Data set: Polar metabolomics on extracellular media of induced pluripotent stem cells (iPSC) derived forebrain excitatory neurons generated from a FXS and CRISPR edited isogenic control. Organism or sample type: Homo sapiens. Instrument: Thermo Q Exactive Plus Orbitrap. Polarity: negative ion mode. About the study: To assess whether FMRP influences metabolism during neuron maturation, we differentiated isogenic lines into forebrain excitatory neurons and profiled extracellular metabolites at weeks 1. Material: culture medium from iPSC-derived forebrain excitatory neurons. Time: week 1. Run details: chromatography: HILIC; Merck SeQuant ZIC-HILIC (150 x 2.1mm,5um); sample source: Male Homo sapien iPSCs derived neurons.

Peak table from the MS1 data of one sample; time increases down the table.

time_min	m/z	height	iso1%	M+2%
4.88	152.071	8.2e4	-	-
4.88	205.061	6.6e4	-	-
4.88	243.088	6.0e4	-	-
4.88	192.088	5.5e4	-	-
4.88	143.070	5.4e4	-	-
4.88	255.088	5.1e4	-	-
4.88	401.133	4.3e4	-	-
4.88	356.160	4.3e4	-	-
4.88	228.052	3.9e4	-	-
4.88	223.108	3.8e4	-	-
4.88	229.092	3.7e4	-	-
4.88	271.119	3.5e4	-	-
4.88	283.120	3.4e4	-	-
4.88	224.068	3.3e4	-	-
4.88	299.114	3.1e4	-	-
4.91	138.019	7.8e4	-	-
4.91	265.148	7.7e4	-	-
4.91	229.072	6.7e4	-	-
4.91	235.073	6.6e4	-	-
4.91	154.087	5.9e4	-	-
4.91	124.039	5.1e4	-	-
4.91	119.975	4.5e4	-	-
4.91	136.990	4.5e4	-	-
4.91	201.041	4.1e4	-	-
4.91	245.116	3.4e4	-	-
4.91	262.094	3.3e4	-	-
4.91	222.030	7.1e4	-	-
4.93	385.071	2.0e5	17	40
4.93	279.039	1.9e5	16	38
4.93	375.160	1.7e5	24	-
4.93	186.092	1.5e5	-	-
4.93	389.121	1.5e5	25	-
4.93	118.065	1.1e5	-	-
4.93	513.186	1.0e5	-	-
4.93	146.060	9.1e4	-	-
4.93	202.108	9.0e4	-	-
4.93	144.081	8.5e4	-	-
4.93	238.002	6.5e4	-	-
4.93	550.150	4.9e4	-	-
4.93	250.053	4.7e4	-	-
4.93	457.271	4.6e4	-	-
4.93	248.115	4.5e4	-	-
4.93	97.162	4.1e4	-	-
4.93	236.105	4.0e4	-	-
4.93	246.057	3.7e4	-	-
4.93	367.107	3.4e4	-	-
4.93	295.119	3.3e4	-	-
4.93	205.067	3.3e4	-	-
4.93	683.268	3.2e4	37	-
4.93	250.145	3.1e4	-	-
4.95	238.128	1.6e5	-	-
4.95	101.023	9.0e4	-	-
4.95	221.154	7.3e4	-	-
4.95	163.112	5.9e4	-	-
4.95	113.023	5.9e4	-	-
4.95	170.081	4.9e4	-	-
4.95	236.125	4.0e4	-	-
4.95	235.134	3.8e4	-	-
4.95	311.114	3.1e4	-	-
4.98	164.081	2.0e5	-	-
4.98	391.126	1.2e5	-	-
4.98	240.089	1.1e5	-	-
4.98	180.077	1.0e5	-	-
4.98	115.050	9.8e4	-	-
4.98	149.054	9.6e4	-	-
4.98	246.100	5.8e4	-	-
4.98	197.057	5.6e4	-	-
4.98	222.062	5.2e4	-	-
4.98	224.057	5.1e4	-	-
4.98	236.094	4.9e4	-	-
4.98	281.116	4.9e4	-	-
4.98	186.066	4.8e4	-	-
4.98	265.085	4.4e4	-	-
4.98	229.109	4.4e4	-	-
4.98	297.098	4.2e4	-	-
4.98	273.076	3.9e4	-	-
4.98	260.116	3.9e4	-	-
4.98	386.182	3.6e4	-	-
4.98	245.104	3.5e4	-	-
4.98	252.089	3.3e4	-	-
4.98	221.093	3.3e4	-	-
4.98	238.040	3.2e4	-	-
5.00	100.932	7.7e4	-	-
5.00	122.024	7.1e4	-	-
5.00	230.093	6.2e4	-	-
5.00	228.205	5.2e4	-	-
5.00	170.101	5.2e4	-	-
5.00	267.123	3.6e4	-	-
5.00	369.131	3.5e4	-	-
5.00	411.103	3.3e4	-	-
5.03	338.037	2.2e5	-	-
5.03	162.055	1.3e5	-	-
5.03	266.119	1.1e5	-	-
5.03	140.071	9.1e4	-	-
5.03	165.091	8.2e4	-	-
5.03	267.066	7.9e4	-	-
5.03	132.867	5.5e4	-	-
5.03	248.054	5.2e4	-	-
5.03	151.039	4.6e4	-	-
5.03	143.070	4.5e4	-	-
5.03	294.179	4.2e4	-	-
5.05	164.081	1.6e5	-	-
5.05	227.105	1.2e5	-	-
5.05	232.084	1.1e5	-	-
5.05	515.107	6.5e4	-	-
5.05	126.019	6.5e4	-	-
5.05	208.062	6.2e4	-	-
5.05	178.073	6.1e4	-	-
5.05	211.097	5.7e4	-	-
5.05	152.082	5.7e4	-	-
5.05	189.089	5.4e4	-	-
5.05	281.151	4.8e4	-	-
5.05	145.059	4.7e4	-	-
5.05	271.132	4.5e4	-	-
5.05	174.030	4.5e4	-	-
5.05	245.079	4.3e4	-	-
5.05	308.127	3.5e4	-	-
5.05	321.122	3.2e4	-	-
5.07	178.050	5.5e4	-	-
5.07	170.081	5.3e4	-	-
5.07	124.039	4.2e4	-	-
5.07	479.202	3.4e4	-	-
5.07	348.107	3.2e4	-	-
5.10	172.097	2.0e5	-	-
5.10	152.001	1.4e5	-	-
5.10	251.105	1.1e5	-	-
5.10	136.034	4.2e4	-	-
5.10	310.108	4.2e4	-	-
5.10	107.049	3.9e4	-	-
5.12	350.028	5.9e4	-	-
5.12	165.018	4.8e4	-	-
5.12	322.093	4.1e4	-	-
5.14	164.065	1.3e5	-	-
5.14	248.150	7.4e4	-	-
5.14	310.029	4.8e4	-	-
5.17	94.037	4.4e4	-	-
5.17	157.012	4.2e4	-	-
5.17	204.052	3.9e4	-	-
5.17	167.107	3.6e4	-	-
5.17	93.019	3.6e4	-	-
5.19	117.020	2.1e5	-	-
5.19	134.071	2.0e5	-	-
5.19	164.046	1.9e5	-	-
5.19	164.082	1.7e5	-	-
5.19	165.077	1.5e5	-	-
5.19	97.003	8.9e4	-	-
5.19	123.030	8.1e4	-	-
5.19	119.035	7.6e4	-	-
5.19	149.082	7.1e4	-	-
5.19	84.019	6.7e4	-	-
5.19	122.054	6.3e4	-	-
5.19	126.030	6.3e4	-	-
5.19	214.109	6.3e4	-	-
5.19	119.043	6.3e4	-	-
5.19	187.098	6.2e4	-	-
5.19	178.073	6.0e4	-	-
5.19	163.039	5.9e4	-	-
5.19	194.905	5.9e4	-	-
5.19	121.059	5.8e4	-	-
5.19	170.071	5.8e4	-	-
5.19	259.095	5.6e4	-	-
5.19	126.055	5.3e4	-	-
5.19	151.070	5.2e4	-	-
5.19	72.992	5.1e4	-	-
5.19	180.041	4.8e4	-	-
5.19	270.976	4.4e4	-	-
5.19	194.056	3.9e4	-	-
5.19	176.093	3.8e4	-	-
5.19	92.013	3.8e4	-	-
5.19	283.131	3.5e4	-	-
5.22	242.104	1.3e5	20	-
5.22	190.061	9.2e4	-	-
5.22	206.046	8.1e4	-	-
5.22	162.959	7.7e4	-	-
5.22	207.088	6.7e4	-	-
5.22	174.030	5.9e4	-	-
5.22	96.976	5.6e4	-	-
5.22	168.041	5.5e4	-	-
5.22	188.082	5.3e4	-	-
5.22	74.992	4.6e4	-	-
5.22	136.039	4.3e4	-	-
5.24	172.957	1.8e5	-	-
5.24	228.932	4.8e4	-	-
5.27	468.129	2.1e5	-	-
5.27	398.087	1.3e5	-	-
5.27	164.065	9.8e4	-	-
5.27	154.946	8.0e4	-	-
5.27	155.045	6.0e4	-	-
5.27	137.071	5.9e4	-	-
5.27	148.070	5.9e4	-	-
5.27	141.020	5.7e4	-	-
5.27	84.044	5.6e4	-	-
5.27	232.925	5.0e4	-	-
5.27	129.045	4.7e4	-	-
5.27	80.010	3.5e4	-	-
5.27	300.122	3.3e4	-	-
5.29	90.970	1.1e5	-	-
5.29	317.149	7.9e4	11	-
5.29	147.055	7.0e4	-	-
5.29	106.036	5.9e4	-	-
5.29	122.966	5.4e4	-	-
5.29	127.014	4.4e4	-	-
5.29	182.056	4.1e4	-	-
5.31	117.020	1.4e5	-	-
5.31	283.164	8.4e4	22	-
5.31	168.049	5.4e4	-	-
5.31	206.068	4.8e4	-	-
5.31	215.140	4.5e4	-	-
5.31	120.032	4.3e4	-	-
5.31	151.039	4.3e4	-	-
5.31	188.065	3.8e4	-	-
5.34	215.064	1.2e5	-	-
5.34	71.013	6.1e4	-	-
5.34	130.081	5.3e4	-	-
5.34	188.077	4.0e4	-	-
5.34	113.023	3.6e4	-	-
5.36	89.026	1.1e5	-	-
5.36	103.039	1.0e5	-	-
5.36	355.136	8.9e4	-	-
5.36	130.929	4.5e4	-	-
5.36	170.080	3.4e4	-	-
5.39	100.984	7.3e4	-	-
5.39	74.992	5.1e4	-	-
5.39	365.038	3.5e4	-	-
5.41	299.066	8.2e4	-	-
5.41	182.963	7.5e4	-	-
5.41	144.066	3.9e4	-	-
5.41	426.135	3.8e4	-	-
5.41	519.155	5.6e4	-	-
5.43	117.020	1.9e5	-	-
5.43	222.077	1.7e5	-	-
5.43	205.073	1.4e5	-	-
5.43	122.071	1.1e5	-	-
5.43	411.057	1.1e5	-	-
5.43	227.068	6.9e4	-	-
5.43	116.034	6.8e4	-	-
5.43	141.029	6.4e4	-	-
5.43	197.058	5.8e4	-	-
5.43	244.897	4.7e4	-	-
5.43	126.019	4.6e4	-	-
5.43	107.060	4.2e4	-	-
5.43	219.077	3.8e4	-	-
5.43	72.008	3.4e4	-	-
5.46	94.003	1.9e5	-	-
5.46	530.240	8.9e4	20	-
5.46	146.046	5.8e4	-	-
5.46	137.054	4.1e4	-	-
5.48	164.082	1.5e5	-	-
5.48	146.024	1.1e5	-	-
5.48	95.979	1.0e5	-	-
5.48	227.104	8.2e4	-	-
5.48	218.104	7.2e4	-	-
5.48	757.254	7.0e4	-	-
5.48	212.057	6.7e4	-	-
5.48	215.057	6.7e4	-	-
5.48	141.020	5.6e4	-	-
5.48	189.089	4.8e4	-	-
5.48	143.070	4.8e4	-	-
5.48	123.067	4.5e4	-	-
5.48	132.867	3.2e4	-	-
5.48	236.079	3.2e4	-	-
5.48	275.048	3.1e4	-	-
5.50	174.067	1.6e5	-	-
5.50	115.029	1.1e5	-	-
5.50	170.046	9.9e4	-	-
5.50	158.054	9.2e4	-	-
5.50	149.035	8.3e4	-	-
5.50	172.051	7.8e4	-	-
5.50	181.051	7.8e4	-	-
5.50	201.089	7.7e4	-	-
5.50	197.083	7.5e4	-	-
5.50	147.055	6.6e4	-	-
5.50	165.041	6.5e4	-	-
5.50	253.121	6.3e4	-	-
5.50	190.062	6.1e4	-	-
5.50	206.068	5.7e4	-	-
5.50	134.054	5.5e4	-	-
5.50	110.071	5.3e4	-	-
5.50	106.048	4.9e4	-	-
5.50	226.084	4.5e4	-	-
5.50	449.183	3.8e4	-	-
5.50	513.146	3.3e4	-	-
5.53	142.050	9.2e4	-	-
5.53	140.071	6.5e4	-	-
5.53	158.081	6.5e4	-	-
5.55	267.066	5.8e4	-	-
5.58	106.979	1.2e5	-	-
5.58	337.017	6.2e4	-	-
5.60	97.161	9.6e4	-	-
5.60	237.047	6.4e4	-	-
5.60	136.005	4.9e4	-	-
5.60	238.876	6.0e4	-	-
5.62	434.172	2.4e5	20	-
5.62	79.953	2.0e5	-	-
5.62	299.092	1.3e5	-	-
5.62	293.049	1.1e5	-	-
5.62	185.111	9.4e4	-	-
5.65	251.071	1.4e5	-	-
5.65	253.086	1.4e5	-	-
5.65	93.970	1.3e5	-	-
5.67	130.099	1.2e5	-	-
5.67	81.950	9.1e4	-	-
5.67	235.325	7.3e4	-	-
5.69	713.291	9.7e4	-	-
5.72	193.065	9.0e4	-	-
5.72	260.077	7.1e4	-	-
5.74	241.085	1.4e5	-	-
5.74	97.162	9.9e4	-	-
5.74	171.102	6.2e4	-	-
5.74	237.132	1.8e5	-	-
5.74	241.092	9.6e4	-	-
5.74	317.102	8.8e4	-	-
5.76	237.051	2.0e5	-	-
5.76	237.136	8.5e4	-	-
5.76	277.071	6.6e4	-	-
5.79	253.085	1.0e5	-	-
5.79	337.017	7.6e4	-	-
5.81	130.095	2.7e5	-	-
5.81	189.089	7.0e4	-	-
5.81	267.073	4.5e4	-	-
5.81	249.089	6.4e4	-	-
5.86	154.057	1.2e5	-	-
5.86	244.119	3.8e4	-	-
5.88	201.078	2.8e5	-	-
5.88	196.062	2.1e5	-	-
5.88	119.060	1.9e5	-	-
5.88	188.057	1.7e5	-	-
5.88	159.030	1.6e5	-	-
5.88	229.084	1.5e5	-	-
5.88	199.062	1.5e5	-	-
5.88	162.030	1.4e5	-	-
5.88	218.104	1.3e5	-	-
5.88	255.100	1.2e5	-	-
5.88	224.094	1.2e5	-	-
5.88	227.104	1.1e5	-	-
5.88	115.029	1.1e5	-	-
5.88	252.100	1.1e5	-	-
5.88	264.100	1.0e5	-	-
5.88	187.073	9.4e4	-	-
5.88	122.024	8.3e4	-	-
5.88	269.116	8.3e4	-	-
5.88	267.100	7.8e4	-	-
5.88	226.110	7.8e4	-	-
5.88	246.099	6.9e4	-	-
5.88	187.098	6.3e4	-	-
5.88	214.109	6.0e4	-	-
5.88	278.116	6.0e4	-	-
5.88	271.095	5.6e4	-	-
5.88	100.984	5.5e4	-	-
5.88	229.072	5.3e4	-	-
5.88	227.093	5.2e4	-	-
5.88	199.098	5.2e4	-	-
5.88	239.069	5.1e4	-	-
5.88	252.089	4.9e4	-	-
5.88	250.085	4.9e4	-	-
5.88	283.096	4.9e4	-	-
5.88	157.086	4.9e4	-	-
5.88	149.082	4.9e4	-	-
5.88	296.127	4.8e4	-	-
5.88	290.116	4.2e4	-	-
5.88	234.100	4.2e4	-	-
5.88	77.968	3.9e4	-	-
5.88	265.084	3.7e4	-	-
5.88	263.105	3.5e4	-	-
5.88	285.111	3.4e4	-	-
5.90	548.196	2.2e5	24	9
5.90	156.056	2.1e5	-	-
5.90	134.071	1.8e5	-	-
5.90	89.013	1.7e5	-	-
5.90	199.073	1.6e5	-	-
5.90	158.035	1.5e5	-	-
5.90	158.071	1.5e5	-	-
5.90	197.083	1.1e5	-	-
5.90	92.974	1.1e5	-	-
5.90	150.039	1.1e5	-	-
5.90	108.032	8.5e4	-	-
5.90	158.054	8.0e4	-	-
5.90	159.092	7.4e4	-	-
5.90	757.254	7.3e4	-	-
5.90	201.089	6.9e4	-	-
5.90	119.043	6.7e4	-	-
5.90	258.100	6.6e4	-	-
5.90	735.267	6.3e4	-	-
5.90	176.093	6.0e4	-	-
5.90	219.088	5.6e4	-	-
5.90	94.971	4.7e4	-	-
5.90	241.120	3.6e4	-	-
5.93	310.097	6.4e4	-	-
5.93	254.105	4.7e4	-	-
5.93	256.084	4.1e4	-	-
5.93	221.060	3.7e4	-	-
5.93	265.050	3.5e4	-	-
5.95	448.180	2.4e5	20	-
5.95	147.030	1.3e5	-	-
5.95	142.040	1.1e5	-	-
5.95	142.065	1.1e5	-	-
5.95	204.079	8.7e4	-	-
5.95	116.034	7.1e4	-	-
5.95	189.041	6.8e4	-	-
5.95	153.030	6.1e4	-	-
